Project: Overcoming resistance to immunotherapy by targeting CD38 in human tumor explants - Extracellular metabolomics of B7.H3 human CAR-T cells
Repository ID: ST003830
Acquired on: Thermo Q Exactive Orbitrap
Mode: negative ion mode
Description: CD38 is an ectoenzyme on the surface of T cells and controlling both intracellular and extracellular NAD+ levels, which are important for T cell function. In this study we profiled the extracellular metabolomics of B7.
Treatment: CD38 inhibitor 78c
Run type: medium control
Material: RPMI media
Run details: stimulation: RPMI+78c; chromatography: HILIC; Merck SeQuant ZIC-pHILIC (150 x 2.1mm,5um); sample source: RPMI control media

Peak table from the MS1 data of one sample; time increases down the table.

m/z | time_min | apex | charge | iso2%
284.973 | 10.30 | 2.5e5 | - | -
208.028 | 10.32 | 1.2e6 | - | -
301.067 | 10.32 | 5.8e5 | - | -
316.065 | 10.32 | 5.4e5 | - | -
196.025 | 10.32 | 4.8e5 | - | -
389.985 | 10.32 | 3.8e5 | - | -
533.134 | 10.32 | 2.8e5 | - | -
73.029 | 10.34 | 1.7e6 | - | -
390.981 | 10.34 | 1.5e6 | 1 | -
296.037 | 10.34 | 1.1e6 | - | -
219.050 | 10.34 | 1.0e6 | - | -
378.065 | 10.34 | 6.8e5 | - | -
339.056 | 10.34 | 6.1e5 | - | -
318.094 | 10.34 | 4.7e5 | - | -
263.040 | 10.34 | 3.7e5 | - | -
341.109 | 10.34 | 3.0e5 | - | -
396.075 | 10.34 | 2.8e5 | 1 | -
368.062 | 10.34 | 2.7e5 | - | -
382.079 | 10.36 | 1.5e6 | 1 | -
340.124 | 10.36 | 5.7e5 | 1 | -
381.083 | 10.36 | 4.5e5 | - | -
191.010 | 10.36 | 3.6e5 | - | -
347.042 | 10.38 | 6.6e5 | 1 | -
365.053 | 10.38 | 6.0e5 | - | -
116.983 | 10.42 | 3.1e5 | - | -
157.014 | 10.42 | 2.9e5 | - | -
281.027 | 10.44 | 4.4e5 | - | -
258.038 | 10.44 | 3.6e5 | - | -
251.017 | 10.44 | 3.0e5 | - | -
423.039 | 10.46 | 1.3e6 | - | -
405.028 | 10.46 | 8.9e5 | - | -
130.998 | 10.46 | 6.5e5 | - | -
377.016 | 10.46 | 6.1e5 | - | -
468.958 | 10.46 | 4.4e5 | - | -
395.027 | 10.46 | 4.2e5 | - | -
250.986 | 10.46 | 3.5e5 | - | -
147.023 | 10.46 | 3.0e5 | - | -
129.013 | 10.46 | 2.8e5 | - | -
319.047 | 10.46 | 2.7e5 | - | -
152.980 | 10.48 | 1.4e6 | - | -
487.020 | 10.48 | 1.2e6 | - | -
363.037 | 10.48 | 8.1e5 | - | -
343.028 | 10.48 | 6.7e5 | 1 | -
361.038 | 10.48 | 4.9e5 | - | -
213.001 | 10.48 | 3.9e5 | - | -
362.041 | 10.48 | 2.8e5 | - | -
217.016 | 10.50 | 1.7e6 | - | -
245.029 | 10.50 | 1.4e6 | 1 | -
232.924 | 10.50 | 9.2e5 | - | -
381.048 | 10.50 | 6.9e5 | - | -
441.049 | 10.50 | 6.6e5 | 1 | -
505.030 | 10.50 | 5.9e5 | - | -
216.019 | 10.50 | 3.6e5 | - | -
173.026 | 10.50 | 3.3e5 | - | -
178.051 | 10.50 | 2.9e5 | - | -
294.993 | 10.52 | 2.0e6 | 1 | -
83.014 | 10.52 | 1.7e6 | - | -
76.970 | 10.52 | 1.7e6 | - | -
502.979 | 10.52 | 7.3e5 | 1 | -
559.058 | 10.52 | 5.4e5 | 1 | -
558.062 | 10.52 | 3.9e5 | - | -
446.074 | 10.52 | 3.9e5 | - | -
208.046 | 10.52 | 3.5e5 | - | -
486.023 | 10.52 | 2.9e5 | - | -
425.002 | 10.54 | 1.8e6 | 1 | -
293.996 | 10.54 | 5.0e5 | - | -
520.990 | 10.54 | 3.9e5 | - | -
251.003 | 10.54 | 2.6e5 | - | -
488.022 | 10.54 | 2.6e5 | - | -
313.003 | 10.55 | 7.5e5 | - | -
471.035 | 10.55 | 6.2e5 | - | -
294.082 | 10.55 | 4.8e5 | - | -
74.006 | 10.55 | 4.5e5 | - | -
191.012 | 10.55 | 4.3e5 | - | -
439.028 | 10.55 | 3.7e5 | - | -
129.025 | 10.55 | 3.7e5 | - | -
475.007 | 10.55 | 3.6e5 | - | -
147.034 | 10.55 | 3.2e5 | - | -
233.077 | 10.55 | 3.2e5 | - | -
501.022 | 10.57 | 1.5e6 | 1 | 20
453.025 | 10.57 | 1.2e6 | 1 | 10
443.013 | 10.57 | 8.9e5 | - | -
387.053 | 10.57 | 8.2e5 | - | -
431.043 | 10.57 | 7.2e5 | 1 | -
369.042 | 10.57 | 5.1e5 | - | -
276.972 | 10.57 | 4.9e5 | - | -
413.032 | 10.57 | 3.9e5 | - | -
523.005 | 10.57 | 3.9e5 | - | -
325.053 | 10.57 | 2.5e5 | - | -
278.996 | 10.57 | 2.5e5 | - | -
449.054 | 10.57 | 2.5e5 | - | -
228.051 | 10.59 | 6.4e5 | - | -
479.039 | 10.59 | 5.4e5 | - | -
191.026 | 10.59 | 5.2e5 | - | -
74.007 | 10.59 | 5.0e5 | - | -
342.990 | 10.59 | 4.1e5 | - | -
249.026 | 10.59 | 3.4e5 | - | -
247.030 | 10.61 | 2.7e6 | - | -
75.009 | 10.61 | 2.1e6 | - | -
117.996 | 10.61 | 5.7e5 | - | -
265.056 | 10.61 | 5.4e5 | - | -
399.041 | 10.61 | 3.1e5 | - | -
243.007 | 10.61 | 3.1e5 | - | -
153.980 | 10.61 | 2.7e5 | - | -
417.051 | 10.61 | 2.6e5 | - | -
358.975 | 10.63 | 1.6e6 | - | -
456.952 | 10.63 | 7.2e5 | - | -
341.072 | 10.63 | 4.4e5 | - | -
366.973 | 10.63 | 3.5e5 | - | -
310.978 | 10.63 | 3.4e5 | - | -
113.005 | 10.63 | 3.2e5 | - | -
406.031 | 10.65 | 2.1e6 | - | -
424.041 | 10.65 | 1.0e6 | - | -
379.032 | 10.65 | 7.0e5 | 1 | -
395.027 | 10.65 | 6.7e5 | - | -
242.030 | 10.65 | 6.6e5 | - | -
330.952 | 10.65 | 6.3e5 | - | -
434.970 | 10.65 | 4.9e5 | - | -
397.042 | 10.65 | 4.5e5 | - | -
423.022 | 10.65 | 4.4e5 | - | -
285.025 | 10.65 | 2.9e5 | - | -
304.991 | 10.67 | 4.9e5 | - | -
393.962 | 10.67 | 4.8e5 | - | -
175.984 | 10.67 | 4.4e5 | - | -
374.959 | 10.67 | 3.1e5 | - | -
124.007 | 10.67 | 2.5e5 | - | -
296.982 | 10.69 | 2.5e6 | - | -
394.959 | 10.69 | 1.7e6 | - | -
245.971 | 10.69 | 1.1e6 | - | -
118.951 | 10.69 | 9.0e5 | - | -
314.992 | 10.69 | 8.9e5 | - | -
295.985 | 10.69 | 5.6e5 | - | -
245.006 | 10.69 | 5.1e5 | - | -
826.879 | 10.69 | 4.0e5 | - | -
216.916 | 10.69 | 2.8e5 | - | -
194.938 | 10.71 | 2.1e6 | - | -
198.917 | 10.71 | 1.8e6 | - | -
194.934 | 10.71 | 9.2e5 | - | -
176.925 | 10.71 | 7.6e5 | - | -
86.024 | 10.71 | 6.8e5 | - | -
96.958 | 10.71 | 4.4e5 | - | -
410.919 | 10.71 | 4.0e5 | - | -
258.061 | 10.71 | 3.4e5 | - | -
386.835 | 10.71 | 2.9e5 | - | -
412.869 | 10.73 | 1.0e6 | - | -
330.879 | 10.73 | 7.3e5 | - | -
97.973 | 10.73 | 7.1e5 | - | -
608.835 | 10.73 | 6.0e5 | - | -
458.852 | 10.73 | 5.9e5 | - | -
360.875 | 10.73 | 5.6e5 | - | -
438.852 | 10.73 | 2.6e5 | - | -
352.890 | 10.73 | 2.5e5 | - | -
132.946 | 10.75 | 2.2e6 | - | -
586.853 | 10.75 | 1.6e6 | - | -
510.860 | 10.75 | 1.5e6 | - | -
397.889 | 10.75 | 1.1e6 | - | -
652.757 | 10.75 | 8.8e5 | - | -
202.932 | 10.75 | 8.2e5 | - | -
428.856 | 10.75 | 8.1e5 | - | -
256.909 | 10.75 | 5.7e5 | - | -
554.779 | 10.75 | 5.6e5 | - | -
88.988 | 10.75 | 5.4e5 | - | -
401.069 | 10.75 | 4.6e5 | - | -
220.942 | 10.75 | 4.0e5 | - | -
136.040 | 10.75 | 3.8e5 | - | -
122.966 | 10.75 | 3.6e5 | - | -
312.093 | 10.75 | 3.5e5 | - | -
139.980 | 10.75 | 3.2e5 | - | -
488.876 | 10.77 | 2.6e6 | - | -
316.868 | 10.77 | 2.0e6 | - | -
394.846 | 10.77 | 1.4e6 | - | -
496.862 | 10.77 | 1.2e6 | - | -
140.976 | 10.77 | 1.0e6 | - | -
103.003 | 10.77 | 8.9e5 | - | -
732.723 | 10.77 | 8.8e5 | - | -
255.912 | 10.77 | 8.8e5 | - | -
474.812 | 10.77 | 8.3e5 | - | -
684.833 | 10.77 | 8.2e5 | - | -
634.746 | 10.77 | 7.2e5 | - | -
134.943 | 10.77 | 7.1e5 | - | -
782.809 | 10.77 | 6.5e5 | - | -
232.902 | 10.77 | 6.5e5 | - | -
237.901 | 10.77 | 5.3e5 | - | -
300.908 | 10.77 | 5.0e5 | - | -
432.856 | 10.77 | 4.2e5 | - | -
156.936 | 10.77 | 4.2e5 | - | -
256.917 | 10.77 | 3.5e5 | - | -
280.909 | 10.77 | 3.4e5 | - | -
880.787 | 10.77 | 3.2e5 | - | -
706.814 | 10.77 | 3.2e5 | - | -
526.832 | 10.77 | 3.1e5 | - | -
274.140 | 10.77 | 3.0e5 | - | -
201.935 | 10.77 | 3.0e5 | - | -
259.022 | 10.77 | 3.0e5 | - | -
296.894 | 10.77 | 2.9e5 | - | -
395.843 | 10.77 | 2.8e5 | - | -
612.803 | 10.77 | 2.6e5 | - | -
904.732 | 10.77 | 2.5e5 | - | -
175.946 | 10.79 | 6.8e5 | - | -
136.962 | 10.79 | 5.6e5 | - | -
